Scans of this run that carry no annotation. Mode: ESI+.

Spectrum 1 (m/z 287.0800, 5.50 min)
116.0883 Th / 305, 177.0011 Th / 1000, 213.1572 Th / 58, 215.0783 Th / 88, 217.0382 Th / 108, 223.1373 Th / 83, 224.9883 Th / 106, 226.1865 Th / 245, 227.0550 Th / 145, 231.0281 Th / 144, 243.3010 Th / 80, 245.2852 Th / 106, 251.1325 Th / 59, 259.2162 Th / 115, 269.1072 Th / 909, 270.1162 Th / 283, 277.7137 Th / 116, 278.7639 Th / 215

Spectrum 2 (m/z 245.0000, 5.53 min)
81.1129 Th / 50, 83.0469 Th / 882, 99.0570 Th / 67, 117.1496 Th / 70, 146.9252 Th / 593, 148.0477 Th / 59, 151.0051 Th / 207, 162.9433 Th / 1000, 164.9834 Th / 48, 171.0345 Th / 52, 180.9759 Th / 140, 189.0551 Th / 121, 202.9208 Th / 242, 213.1465 Th / 108, 217.1357 Th / 175, 227.1031 Th / 354

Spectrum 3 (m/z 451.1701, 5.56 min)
198.9937 Th / 135, 244.9207 Th / 1000, 395.0760 Th / 819, 433.1641 Th / 42

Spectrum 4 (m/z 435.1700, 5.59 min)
215.0921 Th / 54, 216.1001 Th / 102, 222.9998 Th / 61, 223.9829 Th / 96, 244.8964 Th / 147, 245.9958 Th / 73, 279.0232 Th / 130, 280.0579 Th / 323, 281.0507 Th / 101, 320.9628 Th / 227, 321.9802 Th / 290, 322.9875 Th / 144, 377.0620 Th / 273, 378.0713 Th / 1000, 379.0369 Th / 444

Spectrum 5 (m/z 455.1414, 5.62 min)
248.9658 Th / 93, 255.1675 Th / 123, 276.2619 Th / 91, 298.3152 Th / 109, 361.2517 Th / 94, 375.1598 Th / 528, 381.3231 Th / 171, 391.2513 Th / 234, 392.3496 Th / 121, 399.1442 Th / 322, 404.8327 Th / 129, 409.4180 Th / 614, 410.2852 Th / 119, 419.3554 Th / 299, 423.3045 Th / 193, 437.4170 Th / 1000, 438.3265 Th / 574, 449.1289 Th / 135

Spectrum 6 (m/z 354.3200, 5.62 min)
103.0765 Th / 1000, 132.9519 Th / 41, 134.1761 Th / 44, 285.0130 Th / 407, 286.0884 Th / 51, 299.0645 Th / 46, 352.2438 Th / 48

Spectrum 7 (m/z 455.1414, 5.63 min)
247.0296 Th / 108, 298.3288 Th / 90, 313.2224 Th / 78, 375.1164 Th / 1000, 391.2063 Th / 186, 395.1887 Th / 141, 397.1745 Th / 123, 399.1773 Th / 127, 401.3755 Th / 60, 409.2838 Th / 239, 410.2729 Th / 313, 411.3828 Th / 77, 420.2466 Th / 87, 423.1921 Th / 133, 427.2831 Th / 127, 437.1933 Th / 696, 438.3617 Th / 503, 439.3011 Th / 92

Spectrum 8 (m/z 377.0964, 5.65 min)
215.0703 Th / 72, 223.0273 Th / 93, 279.0955 Th / 319, 321.0146 Th / 1000, 345.2527 Th / 78, 359.2238 Th / 109

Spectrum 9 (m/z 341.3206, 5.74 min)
235.2407 Th / 49, 241.2127 Th / 71, 251.2901 Th / 61, 265.1927 Th / 52, 269.1557 Th / 168, 270.3211 Th / 62, 277.2230 Th / 83, 278.2302 Th / 756, 279.2750 Th / 49, 281.2510 Th / 58, 295.2996 Th / 42, 297.1811 Th / 46, 305.3644 Th / 88, 309.2213 Th / 135, 310.2123 Th / 41, 323.2583 Th / 1000, 324.2351 Th / 250

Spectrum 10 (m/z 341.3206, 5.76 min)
129.1030 Th / 41, 229.0201 Th / 61, 241.1227 Th / 53, 251.2165 Th / 70, 269.2143 Th / 184, 278.1979 Th / 1000, 285.0769 Th / 44, 295.2482 Th / 84, 296.3033 Th / 157, 305.2702 Th / 74, 309.2413 Th / 150, 323.1994 Th / 830, 324.2474 Th / 161, 325.1854 Th / 52

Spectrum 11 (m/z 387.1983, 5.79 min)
175.0174 Th / 112, 231.0807 Th / 77, 275.0712 Th / 78, 331.1344 Th / 1000, 387.1983 Th / 135

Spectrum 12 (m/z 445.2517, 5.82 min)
341.0800 Th / 49, 382.3394 Th / 59, 399.2861 Th / 42, 427.3729 Th / 213, 428.4140 Th / 125, 429.1149 Th / 1000, 436.9068 Th / 42

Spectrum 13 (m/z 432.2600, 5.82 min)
215.0974 Th / 101, 223.0107 Th / 93, 244.9447 Th / 134, 279.0746 Th / 305, 321.0226 Th / 356, 377.1179 Th / 1000, 387.1940 Th / 548

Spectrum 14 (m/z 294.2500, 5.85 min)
249.2244 Th / 168, 259.2089 Th / 106, 277.2197 Th / 1000

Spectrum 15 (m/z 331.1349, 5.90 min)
83.0087 Th / 107, 101.0525 Th / 44, 174.9510 Th / 670, 180.9496 Th / 62, 227.0064 Th / 91, 230.9923 Th / 414, 275.0302 Th / 1000

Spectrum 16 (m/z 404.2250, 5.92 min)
95.0940 Th / 112, 169.1814 Th / 90, 171.0099 Th / 77, 185.1881 Th / 101, 245.3001 Th / 76, 274.2823 Th / 112, 285.1117 Th / 100, 316.3481 Th / 87, 317.3688 Th / 136, 322.9044 Th / 147, 327.1497 Th / 203, 330.2921 Th / 85, 341.2467 Th / 358, 342.2632 Th / 87, 359.3923 Th / 1000, 369.4578 Th / 181, 386.4743 Th / 567, 387.3251 Th / 616

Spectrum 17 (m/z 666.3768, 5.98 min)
271.2088 Th / 66, 279.1171 Th / 88, 335.1805 Th / 98, 433.1597 Th / 45, 453.1286 Th / 57, 509.1909 Th / 356, 565.2537 Th / 155, 621.3168 Th / 1000

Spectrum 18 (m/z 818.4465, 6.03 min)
184.0403 Th / 148, 227.0915 Th / 122, 355.1078 Th / 128, 423.9927 Th / 389, 432.3322 Th / 128, 457.7470 Th / 312, 502.0106 Th / 146, 569.2915 Th / 126, 611.3359 Th / 157, 613.3369 Th / 145, 721.2207 Th / 118, 745.6520 Th / 115, 755.4117 Th / 212, 783.5587 Th / 196, 799.4128 Th / 286, 800.7761 Th / 1000, 801.6216 Th / 497, 806.6362 Th / 271

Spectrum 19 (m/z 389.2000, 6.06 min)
101.0612 Th / 52, 175.0173 Th / 314, 176.0210 Th / 284, 177.0216 Th / 233, 231.0795 Th / 91, 232.0828 Th / 70, 233.0852 Th / 115, 276.0728 Th / 99, 277.0767 Th / 99, 317.8317 Th / 43, 332.1382 Th / 341, 333.1398 Th / 1000

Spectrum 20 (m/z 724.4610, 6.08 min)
338.2240 Th / 1000, 338.8589 Th / 69, 364.2618 Th / 155, 668.2832 Th / 48, 669.3766 Th / 43, 706.5510 Th / 136, 707.4259 Th / 122

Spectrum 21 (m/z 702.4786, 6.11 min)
292.3220 Th / 63, 297.3311 Th / 75, 298.3175 Th / 139, 316.3120 Th / 1000, 316.9924 Th / 71, 331.1115 Th / 59, 387.3206 Th / 255, 390.4340 Th / 72, 422.1875 Th / 71, 579.5560 Th / 71, 605.8547 Th / 55, 645.1411 Th / 53, 667.5074 Th / 88, 670.2305 Th / 82, 681.1873 Th / 69, 684.5082 Th / 125, 685.5171 Th / 433, 694.0569 Th / 149

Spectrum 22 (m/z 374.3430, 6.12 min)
161.0832 Th / 192, 169.0200 Th / 147, 209.1902 Th / 135, 239.2271 Th / 141, 245.2111 Th / 172, 259.1273 Th / 233, 269.1860 Th / 189, 285.2736 Th / 232, 297.2662 Th / 197, 302.3358 Th / 149, 311.2201 Th / 798, 329.3394 Th / 1000, 332.3126 Th / 163, 343.1181 Th / 146, 347.3105 Th / 132, 356.2980 Th / 928, 358.2155 Th / 503, 359.6599 Th / 352

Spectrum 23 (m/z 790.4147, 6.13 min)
437.3492 Th / 219, 457.9936 Th / 243, 474.2020 Th / 554, 475.2719 Th / 1000, 490.9780 Th / 370, 496.4302 Th / 291, 537.9323 Th / 325, 597.5037 Th / 282, 605.6122 Th / 612, 649.6154 Th / 913, 673.4464 Th / 474, 675.9792 Th / 251, 710.4659 Th / 203, 727.0830 Th / 391, 738.3859 Th / 269, 764.5326 Th / 575, 772.9293 Th / 241, 773.5724 Th / 771

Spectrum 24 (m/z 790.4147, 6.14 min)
183.9910 Th / 224, 195.1353 Th / 297, 387.2396 Th / 406, 474.0332 Th / 448, 475.1133 Th / 890, 491.3572 Th / 254, 595.1090 Th / 246, 614.2607 Th / 236, 647.3268 Th / 244, 705.5063 Th / 258, 730.1541 Th / 322, 750.6038 Th / 226, 755.5649 Th / 262, 769.1178 Th / 390, 770.1960 Th / 806, 771.8486 Th / 910, 773.4635 Th / 1000, 774.5707 Th / 396

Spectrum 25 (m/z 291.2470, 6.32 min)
139.0466 Th / 60, 151.0665 Th / 189, 175.1414 Th / 138, 177.1869 Th / 42, 179.0942 Th / 69, 193.1397 Th / 143, 207.1875 Th / 86, 219.1380 Th / 57, 231.1782 Th / 127, 233.2934 Th / 44, 235.1644 Th / 63, 245.2411 Th / 146, 255.2367 Th / 133, 256.0798 Th / 127, 259.2251 Th / 52, 263.1390 Th / 136, 273.1263 Th / 1000, 274.1529 Th / 850

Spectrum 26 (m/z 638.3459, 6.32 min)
283.2650 Th / 82, 311.2977 Th / 110, 331.1236 Th / 56, 393.0906 Th / 101, 394.0934 Th / 75, 525.1841 Th / 82, 526.1896 Th / 234, 581.2529 Th / 125, 582.2516 Th / 1000

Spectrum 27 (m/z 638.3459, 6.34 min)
283.2393 Th / 45, 526.2205 Th / 40, 553.3611 Th / 40, 581.2135 Th / 267, 582.2095 Th / 1000, 583.1578 Th / 69, 620.3972 Th / 50, 621.3431 Th / 448

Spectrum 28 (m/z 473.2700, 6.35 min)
338.4131 Th / 130, 392.3487 Th / 128, 397.2843 Th / 150, 401.1722 Th / 194, 407.3884 Th / 111, 410.1479 Th / 296, 411.3374 Th / 113, 413.2459 Th / 162, 415.2046 Th / 174, 428.2563 Th / 327, 429.1444 Th / 382, 431.4219 Th / 234, 441.3750 Th / 181, 445.2491 Th / 115, 455.2909 Th / 1000, 456.2621 Th / 492, 464.0653 Th / 204, 464.7710 Th / 124

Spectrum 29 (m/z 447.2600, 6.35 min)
165.0330 Th / 292, 241.0646 Th / 100, 297.1284 Th / 174, 332.1385 Th / 41, 353.1913 Th / 1000, 391.1473 Th / 431

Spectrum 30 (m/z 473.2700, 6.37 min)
207.0963 Th / 204, 237.0056 Th / 104, 261.0201 Th / 97, 340.3002 Th / 103, 357.4325 Th / 193, 381.4460 Th / 173, 385.2180 Th / 117, 401.0394 Th / 193, 409.2041 Th / 157, 410.2393 Th / 205, 415.2372 Th / 149, 427.3123 Th / 448, 428.2326 Th / 688, 431.2624 Th / 168, 442.0407 Th / 164, 455.1778 Th / 1000, 456.3341 Th / 458, 463.9140 Th / 126

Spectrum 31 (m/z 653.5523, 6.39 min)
338.2170 Th / 113, 463.1565 Th / 667, 469.2721 Th / 110, 517.2737 Th / 173, 566.1318 Th / 197, 595.4851 Th / 108, 597.3307 Th / 1000, 598.2549 Th / 241, 604.1554 Th / 144, 608.5021 Th / 157, 609.3527 Th / 331, 618.2482 Th / 159, 622.2111 Th / 110, 630.1116 Th / 112, 635.1394 Th / 321, 635.8655 Th / 248, 636.4697 Th / 617, 637.3698 Th / 191

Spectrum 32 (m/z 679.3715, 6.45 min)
307.0865 Th / 160, 393.1221 Th / 143, 450.2542 Th / 142, 536.4948 Th / 240, 560.8492 Th / 212, 577.1901 Th / 358, 591.8619 Th / 150, 605.1932 Th / 614, 606.2636 Th / 146, 616.3098 Th / 288, 635.1249 Th / 209, 643.9981 Th / 175, 647.3357 Th / 243, 652.0814 Th / 155, 660.4896 Th / 577, 661.5173 Th / 1000, 662.5501 Th / 380, 671.2490 Th / 175

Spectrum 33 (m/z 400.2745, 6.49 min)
199.0494 Th / 136, 200.0933 Th / 124, 266.0170 Th / 45, 267.0603 Th / 50, 297.1896 Th / 66, 299.1229 Th / 455, 300.1383 Th / 1000, 310.0260 Th / 41, 313.2754 Th / 58, 323.1475 Th / 552, 326.3085 Th / 116, 337.2476 Th / 122, 355.1791 Th / 219, 356.1816 Th / 58, 368.2240 Th / 384, 382.2339 Th / 266, 383.2539 Th / 114

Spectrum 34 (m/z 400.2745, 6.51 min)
199.1147 Th / 185, 200.0721 Th / 49, 256.2176 Th / 44, 267.2284 Th / 89, 299.1901 Th / 597, 300.1686 Th / 1000, 300.9247 Th / 41, 313.3605 Th / 67, 315.2207 Th / 53, 323.1657 Th / 633, 326.2759 Th / 152, 355.3018 Th / 141, 356.2223 Th / 46, 368.2877 Th / 605, 382.3294 Th / 456, 383.3136 Th / 215

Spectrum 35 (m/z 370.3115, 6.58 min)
195.2114 Th / 136, 209.2140 Th / 192, 294.2088 Th / 548, 294.9542 Th / 99, 296.1604 Th / 151, 307.3232 Th / 221, 310.2914 Th / 107, 311.2779 Th / 86, 312.3658 Th / 298, 325.3130 Th / 883, 326.2088 Th / 119, 328.1469 Th / 110, 329.0868 Th / 287, 338.2234 Th / 287, 352.3234 Th / 1000, 353.2637 Th / 884, 360.9911 Th / 63, 362.1662 Th / 136

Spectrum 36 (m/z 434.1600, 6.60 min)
215.0915 Th / 91, 216.1031 Th / 88, 223.0117 Th / 87, 224.0863 Th / 44, 244.9464 Th / 210, 279.0976 Th / 344, 280.1619 Th / 219, 320.9928 Th / 451, 322.0091 Th / 246, 322.9392 Th / 43, 377.0891 Th / 1000, 378.0788 Th / 744, 388.1542 Th / 90, 389.2206 Th / 386

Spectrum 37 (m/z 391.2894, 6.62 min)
71.0723 Th / 198, 113.1152 Th / 394, 148.9708 Th / 823, 166.9941 Th / 176, 261.1376 Th / 224, 279.1445 Th / 1000, 297.2169 Th / 527, 298.2195 Th / 41, 335.2139 Th / 56, 346.2926 Th / 65, 373.2982 Th / 228

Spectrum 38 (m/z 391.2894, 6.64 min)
113.0712 Th / 362, 148.9999 Th / 787, 166.9987 Th / 209, 261.0476 Th / 165, 279.1143 Th / 1000, 297.1008 Th / 337, 298.1659 Th / 47, 335.1630 Th / 50, 346.2258 Th / 75, 373.2318 Th / 243

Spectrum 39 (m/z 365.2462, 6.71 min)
220.1334 Th / 117, 234.1492 Th / 162, 318.2441 Th / 1000, 334.2390 Th / 232

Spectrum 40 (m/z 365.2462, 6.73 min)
220.1444 Th / 73, 234.1635 Th / 109, 318.2426 Th / 1000, 318.8486 Th / 70, 334.2923 Th / 892

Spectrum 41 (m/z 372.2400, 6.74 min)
147.0706 Th / 46, 242.2254 Th / 46, 260.1223 Th / 87, 266.1299 Th / 48, 267.1649 Th / 86, 277.2780 Th / 57, 295.2718 Th / 67, 309.2784 Th / 361, 323.2478 Th / 312, 327.1387 Th / 833, 327.8330 Th / 77, 329.1971 Th / 46, 336.2188 Th / 475, 336.9783 Th / 94, 340.1081 Th / 115, 354.2736 Th / 399, 355.1695 Th / 661, 356.0879 Th / 1000

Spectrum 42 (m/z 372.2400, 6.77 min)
147.0059 Th / 50, 241.2036 Th / 82, 255.2237 Th / 65, 260.2387 Th / 107, 283.0646 Th / 67, 309.1720 Th / 350, 313.2528 Th / 51, 323.1603 Th / 314, 326.2405 Th / 51, 327.1995 Th / 803, 328.1168 Th / 57, 328.9396 Th / 50, 330.0344 Th / 96, 336.2983 Th / 584, 340.2024 Th / 72, 354.2347 Th / 232, 355.2336 Th / 639, 356.0407 Th / 1000

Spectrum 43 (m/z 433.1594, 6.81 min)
215.0897 Th / 93, 223.0722 Th / 95, 244.9756 Th / 121, 279.0482 Th / 301, 320.9808 Th / 444, 322.9031 Th / 54, 335.1473 Th / 104, 377.0763 Th / 1000, 387.1747 Th / 193, 388.1915 Th / 802

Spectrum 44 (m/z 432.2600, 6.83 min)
245.0002 Th / 57, 331.1341 Th / 763, 377.0958 Th / 72, 387.1974 Th / 1000

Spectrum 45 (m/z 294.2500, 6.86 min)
179.1451 Th / 97, 249.2243 Th / 54, 259.2086 Th / 154, 277.2196 Th / 1000

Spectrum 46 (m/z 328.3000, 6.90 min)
93.9346 Th / 135, 98.9854 Th / 1000, 116.0548 Th / 198, 150.9461 Th / 148, 213.9079 Th / 151, 244.0623 Th / 287, 280.1412 Th / 158, 308.0002 Th / 157

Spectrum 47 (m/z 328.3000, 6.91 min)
175.0125 Th / 122, 176.0215 Th / 54, 177.0073 Th / 46, 216.1690 Th / 43, 247.0029 Th / 40, 250.9758 Th / 806, 251.9549 Th / 275, 252.9934 Th / 1000, 264.1835 Th / 109, 265.2654 Th / 55, 283.1832 Th / 285, 292.2160 Th / 236, 293.0038 Th / 53, 296.1428 Th / 66, 300.2950 Th / 63, 310.1700 Th / 600, 311.1818 Th / 421, 319.1657 Th / 70

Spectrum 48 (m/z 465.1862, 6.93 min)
331.1163 Th / 44, 387.1862 Th / 628, 409.1100 Th / 440, 433.1556 Th / 1000, 447.2679 Th / 77

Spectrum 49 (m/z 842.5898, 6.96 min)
491.3568 Th / 215, 560.3527 Th / 192, 635.6104 Th / 159, 642.1766 Th / 168, 731.5510 Th / 175, 733.4431 Th / 239, 782.4342 Th / 280, 783.5737 Th / 280, 787.5188 Th / 314, 807.2124 Th / 227, 808.2220 Th / 159, 810.4089 Th / 194, 822.8303 Th / 212, 824.1160 Th / 467, 824.9203 Th / 394, 825.6072 Th / 1000, 826.3457 Th / 176, 827.4647 Th / 256

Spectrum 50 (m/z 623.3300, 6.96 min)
117.0113 Th / 1000, 147.0221 Th / 127, 147.1186 Th / 146, 159.0224 Th / 153, 165.0332 Th / 172, 211.0538 Th / 109, 215.0853 Th / 103, 229.0052 Th / 55, 245.0000 Th / 85, 323.1806 Th / 60, 331.0903 Th / 61, 353.1906 Th / 100, 361.1001 Th / 150, 417.1636 Th / 93, 433.1594 Th / 136, 434.1617 Th / 217, 435.1644 Th / 73, 623.3238 Th / 174

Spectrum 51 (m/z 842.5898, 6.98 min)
426.3908 Th / 281, 523.7766 Th / 324, 585.4813 Th / 297, 704.5255 Th / 304, 740.9885 Th / 294, 757.0658 Th / 783, 758.5912 Th / 410, 760.9453 Th / 267, 768.1821 Th / 528, 774.9304 Th / 444, 777.2981 Th / 435, 779.5767 Th / 432, 787.3801 Th / 963, 799.2894 Th / 1000, 808.2094 Th / 787, 823.8651 Th / 340, 824.7814 Th / 821, 825.9646 Th / 408

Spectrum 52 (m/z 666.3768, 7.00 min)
271.2088 Th / 70, 279.1176 Th / 86, 335.1805 Th / 102, 433.1592 Th / 45, 453.1280 Th / 60, 509.1906 Th / 397, 565.2545 Th / 159, 621.3172 Th / 1000

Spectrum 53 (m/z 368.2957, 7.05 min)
152.1573 Th / 77, 249.7184 Th / 73, 286.9583 Th / 91, 305.2045 Th / 303, 308.2036 Th / 137, 309.1579 Th / 201, 310.3527 Th / 93, 322.2779 Th / 114, 323.2337 Th / 835, 324.2332 Th / 84, 326.2805 Th / 75, 327.0898 Th / 284, 332.2638 Th / 118, 333.2457 Th / 112, 336.1150 Th / 262, 350.2526 Th / 789, 351.2223 Th / 1000, 359.7487 Th / 167

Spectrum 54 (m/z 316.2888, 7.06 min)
271.1707 Th / 45, 280.2907 Th / 104, 298.2437 Th / 1000, 299.2425 Th / 104

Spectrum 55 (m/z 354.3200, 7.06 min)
103.0766 Th / 683, 119.0719 Th / 42, 267.0013 Th / 58, 285.0131 Th / 1000, 298.1322 Th / 79

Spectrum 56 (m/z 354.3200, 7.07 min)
103.1237 Th / 1000, 175.1575 Th / 424, 211.1407 Th / 64, 266.8985 Th / 909, 268.9270 Th / 89, 285.0658 Th / 122, 291.2902 Th / 112, 295.1036 Th / 65, 296.3183 Th / 74, 298.1830 Th / 348, 299.1396 Th / 75, 308.2628 Th / 71, 309.2183 Th / 207, 319.2423 Th / 132, 322.1514 Th / 148, 336.2194 Th / 456, 337.2111 Th / 708, 338.9691 Th / 88

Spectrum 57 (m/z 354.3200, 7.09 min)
175.1551 Th / 670, 247.2094 Th / 70, 264.0515 Th / 70, 266.0188 Th / 67, 266.9778 Th / 1000, 270.1785 Th / 63, 282.2999 Th / 72, 284.9785 Th / 90, 291.1898 Th / 137, 297.1858 Th / 61, 298.1821 Th / 396, 309.1125 Th / 282, 322.2479 Th / 242, 323.3646 Th / 61, 325.0871 Th / 63, 336.2471 Th / 431, 337.1600 Th / 675, 339.0335 Th / 72

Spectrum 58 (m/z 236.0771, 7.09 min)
109.1016 Th / 146, 141.0023 Th / 171, 158.0760 Th / 118, 194.0259 Th / 227, 217.1980 Th / 160, 218.1544 Th / 292, 218.2008 Th / 552, 219.0497 Th / 1000, 230.2421 Th / 116

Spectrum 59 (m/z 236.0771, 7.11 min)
217.2100 Th / 165, 218.1773 Th / 382, 219.0535 Th / 1000

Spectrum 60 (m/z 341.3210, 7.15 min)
142.1184 Th / 128, 251.2447 Th / 43, 269.1693 Th / 986, 277.2268 Th / 41, 278.3194 Th / 200, 281.2805 Th / 51, 285.1815 Th / 51, 287.2729 Th / 47, 296.3019 Th / 51, 299.2680 Th / 58, 309.1149 Th / 118, 323.2326 Th / 1000, 324.2182 Th / 186, 325.1279 Th / 60, 341.3187 Th / 197

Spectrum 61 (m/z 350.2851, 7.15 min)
142.0668 Th / 704, 149.8433 Th / 671, 279.8282 Th / 642, 318.1808 Th / 659, 333.2419 Th / 1000

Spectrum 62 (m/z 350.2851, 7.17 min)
164.0551 Th / 52, 219.1407 Th / 72, 233.1779 Th / 62, 236.0845 Th / 59, 238.1941 Th / 48, 275.0127 Th / 54, 287.2160 Th / 138, 292.2028 Th / 1000, 294.3238 Th / 93, 296.2499 Th / 67, 305.2631 Th / 586, 306.3651 Th / 52, 308.7853 Th / 53, 315.2033 Th / 49, 318.1976 Th / 128, 332.3456 Th / 770, 333.3263 Th / 589, 341.1592 Th / 51

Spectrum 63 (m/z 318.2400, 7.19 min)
194.0907 Th / 76, 204.2151 Th / 49, 215.0515 Th / 62, 258.1432 Th / 133, 273.1524 Th / 53, 282.3345 Th / 56, 286.2206 Th / 92, 288.1953 Th / 53, 290.2512 Th / 48, 300.1897 Th / 1000, 301.1598 Th / 617

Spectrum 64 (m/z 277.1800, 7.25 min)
135.0855 Th / 68, 149.1356 Th / 111, 161.1528 Th / 76, 163.0861 Th / 75, 165.1295 Th / 94, 175.1780 Th / 67, 176.1161 Th / 66, 179.1728 Th / 199, 203.0511 Th / 141, 221.0845 Th / 321, 231.2021 Th / 305, 235.1652 Th / 108, 241.1764 Th / 193, 242.2219 Th / 243, 245.0809 Th / 163, 249.1586 Th / 354, 259.1411 Th / 938, 260.1784 Th / 1000

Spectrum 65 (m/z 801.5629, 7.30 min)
203.1762 Th / 79, 219.1256 Th / 1000, 728.3613 Th / 106, 783.0394 Th / 49, 784.3784 Th / 299

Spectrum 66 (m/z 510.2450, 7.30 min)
331.1343 Th / 459, 369.1870 Th / 93, 377.0957 Th / 204, 387.1975 Th / 734, 409.1221 Th / 182, 433.1588 Th / 1000, 465.1854 Th / 689

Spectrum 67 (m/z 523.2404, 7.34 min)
370.9532 Th / 52, 405.3591 Th / 54, 436.1815 Th / 98, 450.4601 Th / 113, 451.3469 Th / 78, 465.2756 Th / 924, 466.2482 Th / 100, 467.2289 Th / 92, 478.2689 Th / 117, 480.1919 Th / 326, 481.2146 Th / 608, 489.6830 Th / 70, 494.2396 Th / 492, 496.0952 Th / 51, 504.4193 Th / 89, 505.1474 Th / 1000, 506.2365 Th / 258, 514.5906 Th / 194

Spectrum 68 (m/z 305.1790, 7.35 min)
245.1198 Th / 74, 245.1563 Th / 63, 260.2041 Th / 46, 288.1991 Th / 1000, 305.1775 Th / 75

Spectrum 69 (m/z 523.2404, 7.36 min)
465.1771 Th / 1000, 466.1242 Th / 49, 467.1967 Th / 99, 480.2043 Th / 148, 481.2266 Th / 350, 494.1809 Th / 313, 505.0933 Th / 848, 506.2100 Th / 66, 511.7146 Th / 44, 514.2480 Th / 146

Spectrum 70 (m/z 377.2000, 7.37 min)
117.0113 Th / 35, 147.0221 Th / 17, 165.0331 Th / 9, 285.1490 Th / 16, 301.1812 Th / 13, 321.0325 Th / 50, 345.1714 Th / 205, 359.1868 Th / 124, 377.1978 Th / 1000

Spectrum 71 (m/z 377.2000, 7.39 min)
279.1709 Th / 41, 301.2307 Th / 77, 321.0427 Th / 254, 345.1818 Th / 1000, 346.1801 Th / 55, 347.2426 Th / 49, 359.2148 Th / 853, 360.1666 Th / 69

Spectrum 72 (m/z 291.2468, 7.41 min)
151.1296 Th / 119, 153.1640 Th / 75, 155.1433 Th / 44, 161.0671 Th / 60, 179.0103 Th / 102, 193.1500 Th / 45, 203.1249 Th / 65, 207.0965 Th / 65, 217.1284 Th / 83, 231.0955 Th / 47, 235.1634 Th / 72, 245.2041 Th / 250, 247.2334 Th / 63, 249.1553 Th / 54, 255.2792 Th / 159, 263.1580 Th / 165, 273.1671 Th / 1000, 274.1587 Th / 299

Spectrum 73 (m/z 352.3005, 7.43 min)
195.1238 Th / 99, 210.1256 Th / 68, 250.2529 Th / 66, 282.2311 Th / 71, 291.2582 Th / 73, 292.2079 Th / 102, 293.1859 Th / 120, 294.2643 Th / 727, 296.2662 Th / 115, 307.1585 Th / 469, 308.0480 Th / 77, 316.3302 Th / 76, 317.2906 Th / 181, 318.2785 Th / 68, 320.2078 Th / 362, 334.2474 Th / 830, 335.2589 Th / 1000, 343.2899 Th / 66

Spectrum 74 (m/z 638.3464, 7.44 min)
156.1401 Th / 166, 174.1509 Th / 64, 393.0892 Th / 83, 525.1819 Th / 62, 526.1888 Th / 261, 581.2462 Th / 123, 582.2519 Th / 1000

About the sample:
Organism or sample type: Mus musculus
Acquired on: LTQ Orbitrap Velos
Preparation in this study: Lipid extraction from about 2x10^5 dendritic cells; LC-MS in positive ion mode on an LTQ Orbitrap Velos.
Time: 24 h
Material: dendritic cells
Method: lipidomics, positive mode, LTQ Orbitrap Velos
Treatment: mock inoculum
Title: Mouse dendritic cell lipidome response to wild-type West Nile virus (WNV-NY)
